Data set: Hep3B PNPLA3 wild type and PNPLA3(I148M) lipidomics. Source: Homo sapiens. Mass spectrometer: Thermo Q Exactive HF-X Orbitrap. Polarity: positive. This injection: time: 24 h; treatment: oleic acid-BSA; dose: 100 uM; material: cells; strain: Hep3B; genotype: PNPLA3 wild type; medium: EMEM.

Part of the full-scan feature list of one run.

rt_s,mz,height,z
1318,1903.7568,1.1e7,1
1318,1016.9198,1.1e7,1
1321,1012.9256,3.4e7,-
1322,772.6960,1.3e7,1
1322,902.8165,2.2e7,1
1322,876.8005,2.0e7,1
1323,934.8796,2.8e8,1
1323,939.8350,1.6e7,1
1326,908.8639,1.0e8,1
1327,1000.9264,6.0e7,1
1329,974.9111,6.8e7,1
1335,1375.2969,8.2e7,1
1336,369.3513,1.7e8,1
1336,696.6650,3.6e7,1
1336,948.8952,3.6e7,1
1339,1014.9420,3.8e8,1
1339,1019.8967,1.7e7,1
1339,1041.9556,1.1e7,1
1340,701.6190,4.1e7,-
1341,993.8819,1.7e7,-
1342,774.7120,8.5e6,1
1344,369.3513,1.2e8,1
1344,1323.2653,3.6e7,1
1344,1975.8824,8.8e6,1
1346,988.9265,3.8e8,1
1346,994.8851,1.2e7,1
1348,962.9108,3.2e8,1
1348,967.8665,1.8e7,1
1351,936.8953,7.6e7,1
1359,1002.9428,3.4e7,1
1361,976.9268,3.4e7,1
1361,1042.9738,3.3e7,1
1364,920.9003,8.4e6,1
1367,369.3515,5.6e7,1
1367,902.8173,3.9e7,1
1367,876.8012,3.4e7,1
1367,1431.3595,2.8e7,1
1367,850.7850,1.4e7,1
1367,724.6965,1.3e7,1
1367,874.7861,1.1e7,1
1367,848.7704,1.0e7,1
1367,930.8487,9.3e6,1
1372,1016.9580,1.0e8,1
1375,990.9424,9.6e7,1
1379,964.9267,3.3e7,1
1401,369.3515,6.7e7,1
1401,1487.4223,4.0e7,1
1402,752.7278,2.0e7,1
1405,1018.9737,8.9e6,1
1442,369.3514,1.3e7,1
